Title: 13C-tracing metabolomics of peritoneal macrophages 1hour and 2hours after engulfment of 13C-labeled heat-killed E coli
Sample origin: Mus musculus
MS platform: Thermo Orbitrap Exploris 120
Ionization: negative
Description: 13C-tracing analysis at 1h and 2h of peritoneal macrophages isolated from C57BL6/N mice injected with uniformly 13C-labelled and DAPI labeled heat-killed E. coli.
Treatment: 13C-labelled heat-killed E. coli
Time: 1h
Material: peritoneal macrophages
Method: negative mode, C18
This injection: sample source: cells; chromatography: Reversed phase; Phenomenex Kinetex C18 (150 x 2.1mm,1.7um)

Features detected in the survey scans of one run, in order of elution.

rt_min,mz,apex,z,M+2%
1.92,177.092,1.8e5,-,-
1.92,595.289,1.4e5,-,-
1.92,329.197,1.3e5,-,-
1.92,256.192,1.1e5,-,-
1.92,544.268,9.9e4,-,-
1.92,255.822,9.1e4,-,-
1.92,196.134,9.0e4,-,-
1.92,219.088,8.2e4,-,-
1.92,199.170,6.8e4,-,-
1.92,97.328,6.6e4,-,-
1.92,129.092,5.0e5,1,-
1.92,366.222,4.9e5,-,-
1.92,329.233,4.7e5,1,-
1.92,309.153,4.2e5,1,-
1.92,138.020,3.0e5,-,-
1.92,307.159,2.5e5,-,-
1.92,273.075,2.0e5,-,-
1.92,160.936,1.9e5,-,-
1.92,355.195,9.9e4,-,-
1.92,162.100,7.2e4,-,-
1.93,222.121,7.4e5,1,-
1.93,355.112,3.8e5,-,-
1.93,295.086,3.6e5,-,-
1.93,197.808,3.0e5,-,-
1.93,195.811,2.4e5,-,-
1.93,123.902,1.7e5,-,-
1.93,255.160,1.7e5,-,-
1.93,437.071,1.6e5,-,-
1.93,681.335,1.6e5,-,-
1.93,357.109,1.6e5,-,-
1.93,153.869,1.4e5,-,-
1.93,309.171,1.3e5,-,-
1.93,331.176,1.2e5,-,-
1.93,382.131,1.2e5,-,-
1.93,199.805,8.0e4,-,-
1.93,343.071,7.7e4,-,-
1.93,333.135,7.4e4,-,-
1.93,401.218,7.2e4,-,-
1.93,277.144,4.5e5,-,-
1.93,365.141,4.1e5,-,-
1.93,397.078,4.0e5,-,-
1.93,194.987,2.9e5,-,-
1.93,208.109,2.2e5,-,-
1.93,150.002,2.0e5,-,-
1.93,617.295,1.8e5,-,-
1.93,258.153,1.4e5,-,-
1.93,705.426,1.3e5,-,-
1.93,323.107,1.3e5,-,-
1.93,74.289,1.1e5,-,-
1.93,212.131,1.1e5,-,-
1.93,266.147,9.7e4,-,-
1.93,492.127,8.7e4,-,-
1.93,257.819,8.4e4,-,-
1.94,93.001,1.2e5,-,-
1.94,209.103,1.0e5,-,-
1.94,155.866,9.3e4,-,-
1.94,482.254,8.5e4,-,-
1.94,79.957,7.3e4,-,-
1.94,275.169,7.1e4,-,-
1.94,368.219,6.7e4,-,-
1.94,128.010,6.6e4,-,-
1.94,791.334,5.8e5,1,-
1.94,321.174,2.6e5,-,-
1.94,299.187,1.2e5,-,-
1.94,443.066,1.1e5,-,-
1.94,425.071,7.3e4,-,-
1.95,199.134,6.5e5,1,-
1.95,169.087,2.4e5,-,-
1.95,543.445,1.6e5,-,-
1.95,383.045,1.2e5,-,-
1.95,97.328,8.5e4,-,-
1.95,167.837,7.5e4,-,-
1.95,621.305,7.2e4,-,-
1.95,359.171,6.8e4,-,-
1.95,73.029,6.7e4,-,-
1.95,507.273,7.2e5,1,-
1.95,531.273,5.8e5,1,-
1.95,257.176,3.6e5,1,-
1.95,183.012,2.5e5,-,-
1.95,571.289,1.9e5,-,-
1.95,77.792,1.8e5,-,-
1.95,161.914,1.7e5,-,-
1.95,496.268,1.7e5,-,-
1.95,526.203,1.2e5,-,-
1.95,655.198,1.1e5,-,-
1.95,763.561,6.7e4,-,-
1.96,369.127,6.2e5,1,35
1.96,323.169,5.5e5,1,-
1.96,645.327,4.4e5,1,26
1.96,217.854,1.7e5,-,-
1.96,132.868,1.4e5,-,-
1.96,609.329,1.3e5,-,-
1.96,377.273,1.1e5,-,-
1.96,415.234,9.4e4,-,-
1.96,623.345,7.2e5,1,-
1.96,216.854,6.9e5,-,-
1.96,719.442,5.4e5,1,-
1.96,223.118,5.0e5,-,-
1.96,695.350,3.4e5,-,-
1.96,77.792,2.8e5,-,-
1.96,597.305,2.6e5,1,-
1.96,451.087,2.0e5,-,-
1.96,408.268,1.4e5,-,-
1.96,152.035,1.3e5,-,-
1.96,396.146,1.2e5,-,-
1.96,522.284,1.2e5,-,-
1.96,135.042,1.2e5,-,-
1.96,177.095,1.2e5,-,-
1.96,159.939,1.1e5,-,-
1.96,197.118,8.9e4,-,-
1.96,214.859,7.6e4,-,-
1.96,419.021,7.6e4,-,-
1.96,134.897,6.8e4,-,-
1.96,212.127,6.7e4,-,-
1.96,270.208,4.5e5,-,-
1.96,236.105,4.4e5,-,-
1.96,877.371,3.8e5,1,-
1.96,221.155,2.7e5,-,-
1.96,605.352,1.6e5,-,-
1.96,257.133,1.4e5,-,-
1.96,395.151,8.2e4,-,-
1.96,716.523,8.1e4,-,-
1.96,345.283,6.7e4,-,-
1.97,305.216,5.1e5,1,-
1.97,329.153,3.8e5,1,51
1.97,343.213,3.6e5,1,-
1.97,533.288,1.4e5,-,-
1.97,312.116,9.3e4,-,-
1.97,356.171,9.1e4,-,-
1.97,220.147,8.9e4,-,-
1.97,557.289,4.7e5,1,-
1.97,284.223,2.2e5,-,-
1.97,211.134,1.3e5,-,-
1.97,384.176,1.1e5,-,-
1.97,101.061,6.9e4,-,-
1.98,127.001,5.5e5,-,-
1.98,332.174,2.4e5,-,-
1.98,405.268,2.3e5,-,-
1.98,291.160,1.8e5,-,-
1.98,483.273,1.7e5,-,-
1.98,387.287,2.2e5,-,-
1.98,269.176,1.4e5,-,-
1.98,659.342,1.4e5,-,-
1.98,389.237,1.4e5,-,-
1.98,417.156,9.5e4,-,-
1.98,202.075,8.3e4,-,-
1.98,373.135,7.8e4,-,-
1.98,407.283,7.4e4,-,-
1.98,208.984,7.4e4,-,-
1.99,401.302,7.0e5,1,-
1.99,80.917,6.5e5,-,-
1.99,393.172,5.7e5,1,-
1.99,733.457,5.3e5,1,-
1.99,651.376,5.0e5,1,-
1.99,383.143,4.6e5,-,-
1.99,709.366,3.6e5,1,-
1.99,337.184,3.5e5,1,-
1.99,609.214,2.9e5,-,-
1.99,81.296,2.4e5,-,-
1.99,673.358,2.3e5,-,-
1.99,637.360,2.3e5,1,-
1.99,385.140,2.2e5,-,-
1.99,375.278,2.0e5,-,-
1.99,963.407,1.6e5,-,-
1.99,431.177,1.4e5,-,-
1.99,251.114,1.4e5,-,-
1.99,285.065,1.3e5,-,-
1.99,410.162,1.2e5,-,-
1.99,387.239,9.3e4,-,-
1.99,412.171,1.6e5,-,-
1.99,98.025,1.0e5,-,-
1.99,375.270,1.0e5,-,-
1.99,315.181,8.5e4,-,-
2.00,441.253,6.6e5,-,-
2.00,559.304,3.8e5,1,-
2.00,323.190,3.3e5,-,-
2.00,465.102,1.4e5,-,-
2.00,93.824,8.8e4,-,-
2.00,852.577,7.1e4,-,-
2.00,311.982,6.7e4,-,-
2.00,229.181,6.5e5,-,-
2.00,485.279,3.3e5,-,-
2.00,97.328,1.7e5,-,-
2.00,387.203,9.1e4,-,-
2.01,327.218,1.7e5,-,-
2.01,529.305,1.7e5,-,-
2.01,297.047,1.5e5,-,-
2.01,228.990,1.4e5,-,-
2.01,388.253,1.3e5,-,-
2.01,84.621,7.1e4,-,-
2.01,375.277,2.2e5,-,-
2.01,289.054,1.6e5,-,-
2.01,501.111,1.4e5,-,-
2.01,271.192,3.8e5,-,-
2.01,439.125,3.0e5,-,-
2.01,215.051,1.7e5,-,-
2.01,345.192,1.5e5,-,-
2.01,435.252,1.4e5,-,-
2.01,665.391,1.4e5,-,-
2.01,417.090,1.4e5,-,-
2.01,403.195,1.3e5,-,-
2.01,449.312,1.2e5,-,-
2.01,84.800,1.1e5,-,-
2.02,341.044,4.8e5,-,-
2.02,473.403,4.8e5,1,-
2.02,407.187,3.2e5,1,-
2.02,747.473,3.0e5,1,-
2.02,397.158,2.3e5,-,-
2.02,343.041,1.9e5,-,-
2.02,183.012,1.6e5,-,-
2.02,161.022,1.6e5,-,-
2.02,497.129,1.6e5,-,-
2.02,723.382,1.5e5,1,-
2.02,421.203,1.5e5,-,-
2.02,315.254,1.2e5,-,-
2.02,679.407,9.5e4,-,-
2.02,503.108,8.7e4,-,-
2.02,241.074,8.0e4,-,-
2.02,305.067,4.9e5,-,-
2.02,305.176,3.1e5,-,-
2.02,299.187,2.1e5,-,-
2.02,779.564,1.3e5,-,-
2.03,97.328,2.5e5,-,-
2.03,342.173,1.4e5,-,-
2.03,93.824,1.3e5,-,-
2.03,819.552,9.0e4,-,-
2.03,347.226,8.8e4,-,-
2.03,461.249,7.8e4,-,-
2.03,531.248,7.5e4,-,-
2.03,83.025,6.6e5,-,-
2.03,389.284,2.3e5,-,-
2.03,812.581,8.3e4,-,-
2.04,311.117,7.5e5,-,-
2.04,417.211,6.6e5,1,-
2.04,828.576,2.6e5,-,-
2.04,349.091,2.4e5,-,-
2.04,237.150,2.2e5,-,-
2.04,299.081,1.8e5,-,-
2.04,585.341,1.5e5,-,-
2.04,155.108,1.4e5,-,-
2.04,511.304,1.3e5,-,-
2.04,281.249,1.2e5,-,-
2.04,700.529,1.1e5,-,-
2.04,740.538,1.1e5,-,-
2.04,343.995,9.6e4,-,-
2.04,854.591,9.0e4,-,-
2.04,84.621,8.1e4,-,-
2.04,846.678,7.3e4,-,-
2.04,763.588,3.0e5,-,-
2.04,830.591,1.2e5,-,-
2.04,835.532,1.1e5,-,-
2.04,967.018,9.4e4,-,-
2.04,98.025,8.6e4,-,-
2.04,827.563,8.0e4,-,-
2.05,224.028,5.8e5,-,-
2.05,802.560,5.3e5,-,-
2.05,353.215,4.5e5,-,-
2.05,840.576,3.5e5,-,-
2.05,283.192,3.3e5,-,-
2.05,426.187,2.8e5,-,-
2.05,321.211,2.7e5,-,-
2.05,229.144,2.0e5,-,-
2.05,852.575,1.3e5,-,-
2.05,351.217,1.1e5,-,-
2.05,134.897,1.0e5,-,-
2.05,219.088,1.0e5,-,-
2.05,397.235,9.8e4,-,-
2.05,452.294,9.7e4,-,-
2.05,215.092,9.0e4,-,-
2.05,533.393,8.4e4,-,-
2.05,134.865,8.3e4,-,-
2.05,425.258,7.3e5,1,-
2.05,445.186,3.0e5,-,-
2.05,351.221,2.3e5,-,-
2.05,958.517,2.0e5,-,-
2.05,359.120,1.7e5,-,-
2.05,93.824,1.6e5,-,-
2.05,857.675,1.3e5,1,-
2.05,312.117,1.3e5,-,-
2.05,285.171,1.0e5,-,-
2.05,403.138,9.5e4,-,-
2.05,827.600,9.5e4,-,-
2.05,407.283,9.0e4,-,-
2.05,348.094,8.2e4,-,-
2.05,389.237,8.2e4,-,-
2.05,612.386,8.1e4,-,-
2.05,489.278,5.9e5,-,-
2.05,932.466,1.7e5,-,-
2.05,395.239,1.7e5,-,-
2.05,805.579,1.2e5,-,-
2.05,723.516,1.0e5,-,-
2.05,391.326,8.5e4,-,-
2.06,903.463,6.0e5,2,-
2.06,919.458,3.3e5,2,-
2.06,408.269,2.2e5,-,-
2.06,513.310,1.7e5,-,-
2.06,829.578,1.4e5,-,-
2.06,404.328,1.4e5,-,-
2.06,287.223,1.2e5,-,-
2.06,419.142,9.6e4,-,-
2.06,911.461,7.1e5,2,-
2.06,403.252,2.5e5,-,-
2.06,255.160,1.3e5,-,-
2.06,687.541,1.1e5,-,-
2.06,864.576,1.0e5,-,-
2.06,445.247,9.5e4,-,-
2.06,199.170,9.4e4,-,-
2.06,842.980,8.1e4,-,-
2.06,153.869,7.8e4,-,-
2.06,734.498,7.8e4,-,-
2.06,393.223,7.6e4,-,-
2.07,93.824,1.7e5,-,-
2.07,390.295,1.1e5,-,-
2.07,147.019,1.0e5,-,-
2.07,347.094,5.0e5,-,-
2.07,195.139,3.5e5,-,-
2.07,803.563,2.8e5,-,-
2.07,459.202,2.8e5,-,-
2.07,93.021,1.8e5,-,-
2.07,819.496,1.5e5,-,-
2.07,959.522,1.4e5,-,-
2.07,341.091,1.3e5,-,-
2.07,358.242,1.2e5,-,-
2.07,287.186,8.8e4,-,-
2.07,94.925,6.8e4,-,-
2.07,365.272,6.6e4,-,-
2.08,820.967,1.9e5,-,-
2.08,794.528,1.2e5,-,-
2.08,419.283,3.0e5,-,-
2.08,223.134,1.9e5,-,-
2.08,966.514,1.5e5,-,-
2.08,439.273,1.3e5,-,-
2.08,814.559,1.2e5,-,-
2.08,433.336,9.2e4,-,-
2.08,752.555,7.7e4,-,-
2.09,285.207,6.8e5,1,-
2.09,357.247,2.7e5,-,-
2.09,371.244,2.4e5,-,-
2.09,447.172,1.7e5,-,-
2.09,490.281,1.5e5,-,-
2.09,343.231,1.2e5,-,-
2.09,297.207,1.1e5,-,-
2.09,341.233,1.1e5,-,-
2.09,779.565,8.8e4,-,-
2.09,299.223,3.1e5,-,-
2.09,390.329,1.5e5,-,-
2.09,399.252,1.2e5,-,-
2.09,169.066,9.5e4,-,-
2.09,112.999,9.1e4,-,-
2.09,311.981,7.3e4,-,-
2.10,375.277,4.3e5,-,-
2.10,390.294,1.6e5,-,-
2.10,351.189,1.3e5,-,-
2.10,431.185,1.2e5,-,-
2.10,147.959,1.1e5,-,-
2.10,412.171,4.2e5,-,-
2.10,408.269,3.6e5,-,-
2.10,804.575,2.2e5,-,-
2.10,207.139,2.2e5,-,-
2.10,959.018,2.0e5,-,-
2.10,331.284,1.8e5,-,-
2.10,355.107,1.6e5,-,-
2.10,445.138,1.6e5,-,-
2.10,749.572,1.4e5,-,-
2.10,80.002,1.3e5,-,-
2.10,379.234,1.1e5,-,-
2.10,431.105,9.5e4,-,-
2.10,241.181,5.2e5,1,-
2.10,841.579,1.9e5,-,-
2.10,359.263,1.8e5,-,-
2.10,371.084,1.7e5,-,-
2.10,389.254,1.7e5,-,-
2.10,765.913,1.7e5,-,-
2.10,358.122,1.5e5,-,-
2.10,826.596,1.5e5,-,-
2.10,248.080,7.8e4,-,-
2.11,842.592,6.3e5,-,-
2.11,778.560,2.4e5,-,-
2.11,447.236,2.0e5,-,-
2.11,93.824,1.9e5,-,-
2.11,565.396,1.9e5,-,-
2.11,523.295,1.9e5,-,-
2.11,225.111,1.6e5,-,-
2.11,541.305,1.5e5,-,-
2.11,813.547,1.3e5,-,-
2.11,335.223,1.1e5,-,-
2.11,165.019,1.0e5,-,-
2.11,448.167,1.0e5,-,-
2.11,305.189,9.7e4,-,-
2.11,571.327,4.3e5,-,-
2.11,169.123,3.2e5,-,-
2.11,631.516,3.2e5,-,-
2.11,444.198,2.2e5,-,-
2.11,421.299,2.0e5,-,-
2.11,373.135,1.9e5,-,-
2.11,852.575,1.8e5,-,-
2.11,776.560,1.7e5,-,-
2.11,869.675,1.3e5,-,-
2.11,746.514,1.2e5,-,-
2.11,761.517,1.1e5,-,-
